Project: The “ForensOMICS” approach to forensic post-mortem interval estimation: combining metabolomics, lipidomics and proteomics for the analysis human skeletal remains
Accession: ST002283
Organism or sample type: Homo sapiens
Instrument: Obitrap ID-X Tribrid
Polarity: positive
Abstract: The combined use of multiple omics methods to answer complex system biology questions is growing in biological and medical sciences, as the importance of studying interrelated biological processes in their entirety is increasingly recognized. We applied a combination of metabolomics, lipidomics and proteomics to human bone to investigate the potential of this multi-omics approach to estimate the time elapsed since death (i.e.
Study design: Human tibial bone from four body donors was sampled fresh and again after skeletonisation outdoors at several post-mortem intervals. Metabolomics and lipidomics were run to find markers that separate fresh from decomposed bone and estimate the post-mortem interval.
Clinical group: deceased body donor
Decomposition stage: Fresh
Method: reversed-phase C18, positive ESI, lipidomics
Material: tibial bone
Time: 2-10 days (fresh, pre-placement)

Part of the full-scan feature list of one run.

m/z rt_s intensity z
824.625 451 7.3e5 -
708.578 451 6.7e5 -
823.686 451 6.6e5 -
783.639 453 1.8e6 -
851.680 453 1.6e6 -
483.880 453 8.9e5 -
508.327 453 8.2e5 -
658.476 453 6.3e5 -
519.044 454 1.2e6 -
651.123 454 9.8e5 -
849.700 454 8.6e5 -
700.573 454 1.9e6 1
848.698 454 7.4e5 -
999.791 454 7.0e5 -
712.573 455 1.1e6 1
968.808 455 2.4e6 -
563.739 455 1.2e6 -
985.732 455 8.8e5 -
563.468 455 6.6e5 -
809.656 456 1.4e6 -
947.695 456 7.1e5 -
884.719 457 2.9e6 -
970.769 457 2.6e6 -
727.592 457 2.3e6 -
891.712 457 1.9e6 -
705.013 457 1.8e6 -
794.651 457 1.7e6 1
921.685 457 1.7e6 1
818.651 457 1.7e6 1
833.639 457 1.3e6 -
768.635 457 1.2e6 -
622.441 457 1.1e6 -
820.667 457 1.1e6 -
924.642 457 1.0e6 -
558.418 457 1.0e6 -
823.686 457 9.6e5 -
840.656 457 9.4e5 -
698.594 457 9.3e5 -
594.948 457 8.7e5 -
997.774 457 8.7e5 -
1006.832 457 8.6e5 1
995.831 457 8.3e5 -
822.684 457 8.2e5 -
496.386 457 8.1e5 -
900.730 457 7.7e5 -
637.116 457 7.1e5 -
747.568 457 7.1e5 -
422.385 457 7.0e5 -
1000.745 457 6.6e5 -
812.621 457 6.5e5 -
672.491 457 6.3e5 -
552.353 457 6.2e5 -
846.683 457 6.2e5 -
782.614 458 1.4e6 -
888.693 458 1.2e6 1
597.752 458 9.4e5 3
1043.852 458 8.6e5 -
709.949 458 8.4e5 -
767.623 458 7.5e5 -
628.464 458 7.2e5 -
557.446 458 7.2e5 -
808.584 458 7.0e5 -
567.028 458 6.9e5 -
750.590 458 6.4e5 -
627.103 458 6.3e5 -
1005.779 458 6.9e5 -
738.589 459 1.4e6 -
748.582 459 9.8e5 1
797.499 459 9.1e5 2
646.972 459 8.0e5 -
793.638 459 7.5e5 -
994.824 459 1.8e6 -
1072.308 459 1.2e6 1
780.600 459 1.1e6 1
909.624 459 8.2e5 -
886.726 459 8.0e5 -
819.513 460 7.0e5 -
827.600 460 8.3e5 -
469.362 461 9.7e5 -
829.659 461 7.3e5 -
700.571 462 1.1e6 -
806.615 462 8.4e5 -
710.594 462 8.4e5 -
828.655 463 9.8e5 -
1014.816 464 2.0e6 1
582.510 464 1.1e6 -
929.745 464 8.8e5 -
1019.771 464 8.1e5 -
1098.015 464 7.7e5 -
914.759 464 7.3e5 -
523.002 464 7.0e5 -
900.731 464 6.8e5 -
726.625 464 6.7e5 -
823.649 465 2.3e6 -
1042.847 465 1.6e6 -
842.708 465 1.2e6 -
698.594 465 1.1e6 1
1076.034 465 1.1e6 1
910.126 465 8.9e5 -
887.734 465 8.9e5 -
852.654 465 8.6e5 -
820.630 465 8.2e5 -
583.578 465 7.8e5 -
1046.791 465 7.7e5 -
958.735 465 7.6e5 -
779.050 465 6.4e5 -
854.672 465 2.9e6 1
942.741 465 2.5e6 -
754.618 465 2.1e6 -
1040.835 465 1.9e6 -
643.408 465 1.1e6 -
753.640 465 1.0e6 -
1068.865 465 9.6e5 1
859.105 465 8.6e5 -
837.092 465 8.1e5 -
666.133 465 7.9e5 -
794.614 465 7.0e5 -
601.472 465 6.8e5 -
1045.788 465 6.7e5 -
612.762 465 6.6e5 -
1010.750 465 6.5e5 -
915.692 466 2.4e6 -
736.610 466 1.8e6 1
781.669 466 1.3e6 -
999.827 466 1.3e6 -
594.511 466 1.1e6 -
873.680 466 9.9e5 -
651.457 466 9.2e5 -
1003.776 466 9.1e5 -
870.733 466 9.1e5 -
783.654 466 9.1e5 -
731.544 466 8.3e5 -
933.719 466 7.2e5 -
771.618 467 1.0e6 -
952.812 467 9.1e5 -
853.658 467 6.5e5 -
566.479 467 1.1e6 -
637.116 467 7.0e5 -
755.622 468 1.1e6 -
764.605 468 1.1e6 1
524.710 468 1.1e6 -
510.035 468 7.5e5 -
868.724 468 3.2e6 -
782.652 468 1.6e6 -
810.683 468 1.3e6 1
622.106 468 1.2e6 -
900.698 468 1.1e6 -
740.605 468 1.0e6 -
809.635 468 9.9e5 -
718.576 469 3.0e6 1
998.824 469 2.0e6 -
724.610 469 1.3e6 1
748.583 469 8.8e5 -
812.618 469 7.5e5 -
807.684 469 1.1e6 -
808.630 470 1.9e6 -
534.388 470 1.1e6 -
690.998 470 8.9e5 -
977.748 470 6.5e5 -
779.654 470 6.3e5 -
780.636 470 2.7e6 1
834.646 470 2.1e6 -
564.536 470 1.4e6 -
1052.870 470 1.1e6 -
836.699 470 9.4e5 1
722.595 470 9.3e5 -
1020.774 470 9.3e5 -
757.560 470 8.2e5 -
849.664 470 8.1e5 -
713.011 470 7.6e5 -
1026.852 471 1.6e6 1
598.087 471 8.2e5 -
687.935 471 7.2e5 -
813.623 471 6.4e5 -
1007.834 471 6.3e5 -
1029.793 472 9.2e5 1
546.526 472 8.5e5 -
1024.839 472 2.5e6 1
808.669 472 2.2e6 1
839.680 472 1.4e6 -
1016.818 472 7.3e5 -
875.715 472 7.1e5 -
903.747 472 6.9e5 -
744.589 473 2.6e6 1
745.624 473 2.4e6 1
774.602 473 1.5e6 1
762.626 473 1.5e6 -
835.650 473 1.1e6 -
1053.874 473 9.1e5 -
656.532 473 8.0e5 -
906.777 473 7.7e5 -
469.362 473 6.8e5 -
803.602 473 6.6e5 -
940.721 473 6.3e5 -
1010.860 473 6.2e5 -
483.880 474 7.1e5 -
849.702 474 6.7e5 -
784.631 474 2.5e6 -
723.532 475 8.9e5 -
751.555 475 8.6e5 -
537.678 475 6.2e5 -
837.091 476 1.6e6 -
707.495 476 1.5e6 -
668.985 476 8.3e5 -
363.312 476 7.1e5 -
607.391 476 6.9e5 -
752.560 476 6.8e5 -
759.523 476 6.4e5 -
737.548 477 2.2e6 1
722.528 477 1.6e6 -
774.543 477 1.4e6 -
706.496 477 9.9e5 -
570.422 477 8.0e5 -
713.011 477 7.8e5 -
1012.781 477 7.2e5 -
597.752 477 7.1e5 -
536.404 477 6.9e5 -
750.521 478 7.7e5 -
732.496 478 6.4e5 -
666.132 478 8.8e5 -
684.541 478 8.4e5 -
672.541 478 6.7e5 -
736.610 479 3.5e6 1
848.661 479 2.0e6 1
781.668 479 1.6e6 1
931.636 479 8.2e5 -
557.446 479 7.4e5 -
637.116 479 7.0e5 -
873.678 479 6.6e5 -
773.539 479 2.6e6 -
837.665 479 2.4e6 -
880.687 479 2.2e6 -
843.584 479 2.2e6 1
869.726 479 2.0e6 -
909.240 479 2.0e6 1
624.959 479 7.2e5 -
757.037 479 6.9e5 -
778.620 480 3.8e6 -
762.625 480 3.4e6 -
785.634 480 1.5e6 -
729.594 480 1.0e6 -
753.975 480 1.0e6 -
842.671 480 9.9e5 -
968.168 480 9.7e5 -
983.703 480 9.4e5 -
813.663 480 7.8e5 -
646.972 480 7.5e5 -
924.642 481 1.2e6 -
825.700 481 1.0e6 -
742.619 481 9.1e5 -
1038.779 481 9.0e5 -
834.613 481 8.4e5 -
1010.750 481 7.9e5 -
775.988 481 7.7e5 -
946.656 481 7.5e5 -
596.510 481 7.0e5 -
866.601 481 6.9e5 -
982.834 481 6.8e5 -
871.665 481 6.6e5 -
860.667 481 3.4e6 1
908.239 481 2.3e6 -
807.683 481 2.1e6 1
897.680 481 1.5e6 -
597.753 481 7.3e5 -
731.961 481 6.9e5 -
1029.791 481 6.7e5 -
977.748 481 6.7e5 -
826.676 482 3.2e6 1
772.618 482 3.1e6 1
710.558 482 1.9e6 1
763.629 482 1.8e6 -
779.623 482 1.7e6 -
568.736 482 1.0e6 -
803.602 482 9.4e5 -
1036.874 482 7.5e5 -
469.394 482 6.5e5 -
926.716 482 3.1e6 -
858.603 482 2.0e6 -
1008.843 482 1.6e6 -
929.745 482 8.9e5 -
607.765 482 8.5e5 -
801.063 482 8.4e5 -
900.696 482 7.8e5 -
887.731 482 7.0e5 -
540.536 483 3.8e6 1
997.774 483 6.8e5 -
828.656 484 1.7e6 1
621.394 484 7.3e5 -
804.636 485 2.4e6 1
567.029 485 6.4e5 -
862.677 486 3.1e6 1
889.695 486 8.3e5 -
898.686 486 7.0e5 -
1009.848 486 1.2e6 1
712.572 486 9.9e5 -
524.710 486 9.0e5 -
782.615 486 8.6e5 1
790.621 486 6.7e5 -
848.273 487 9.9e5 -
849.273 487 8.9e5 1
829.618 487 6.4e5 -
792.636 488 2.7e6 -
1013.796 488 9.6e5 -
539.051 488 9.4e5 -
651.123 488 8.5e5 -
709.948 488 8.4e5 -
819.512 488 8.1e5 -
656.583 488 7.0e5 -
851.714 488 2.9e6 -
800.625 488 1.5e6 1
738.588 488 1.1e6 -
833.700 488 8.9e5 -
915.762 488 8.3e5 -
1022.825 488 8.1e5 -
957.696 488 8.0e5 -
757.037 488 6.2e5 -
1036.874 488 6.2e5 -
923.695 489 3.6e6 -
788.643 489 1.6e6 1
583.411 489 7.3e5 -
980.817 489 1.3e6 -
1018.755 490 8.2e5 -
1052.767 490 2.7e6 -
1169.855 490 2.7e6 -
917.711 490 2.5e6 -
942.791 490 1.8e6 -
826.640 490 1.7e6 1
1006.829 490 1.6e6 1
742.619 490 1.1e6 -
1082.805 490 1.1e6 -
736.573 490 1.0e6 -
807.650 490 9.6e5 -
983.714 490 9.5e5 -
984.806 490 8.2e5 -
753.974 490 7.3e5 -
747.568 490 7.0e5 -
852.653 490 6.8e5 -
859.105 490 6.3e5 -
710.594 491 2.8e6 1
552.536 491 1.7e6 1
534.526 491 1.4e6 1
987.773 491 9.3e5 -
601.472 491 6.4e5 -
775.486 492 1.1e6 -
1148.325 492 1.1e6 -
1146.326 492 8.5e5 1
552.352 492 7.3e5 -
750.589 492 3.4e6 1
914.708 492 1.0e6 -
597.752 492 7.9e5 3
832.669 493 1.1e6 -
822.681 494 3.1e6 -
550.629 494 3.1e6 1
726.588 494 2.8e6 1
796.665 494 2.4e6 1
880.616 494 1.4e6 -
852.722 494 1.0e6 -
755.621 494 9.7e5 -
712.607 494 8.8e5 -
984.744 494 7.4e5 -
508.327 494 6.6e5 -
829.659 494 6.5e5 -
513.420 494 7.9e5 -
628.500 494 7.9e5 -
439.383 494 7.5e5 -
776.574 494 7.2e5 -
713.011 494 7.2e5 -
637.116 494 6.4e5 -
736.610 495 3.7e6 1
764.640 495 2.2e6 -
735.024 495 1.1e6 -
731.961 495 9.5e5 -
583.077 495 9.1e5 -
537.677 495 7.6e5 -
909.624 495 7.3e5 -
612.427 495 7.0e5 -
698.593 495 6.7e5 -
536.404 495 6.7e5 -
666.132 495 6.5e5 -
958.804 495 2.2e6 1
1002.759 495 1.5e6 -
607.765 495 9.8e5 -
998.785 495 9.8e5 1
753.974 495 8.0e5 -
728.230 495 7.8e5 -
665.922 495 7.5e5 -
866.600 495 7.4e5 -
621.394 495 7.2e5 -
873.685 495 6.4e5 -
656.532 495 6.3e5 -
877.730 496 3.9e6 -
857.689 496 1.7e6 1
799.606 496 7.6e5 -
924.701 496 2.0e6 -
856.686 496 1.9e6 -
821.670 497 2.3e6 -
782.616 497 3.1e6 1
781.623 497 1.1e6 -
690.997 498 7.4e5 -
682.563 498 7.2e5 -
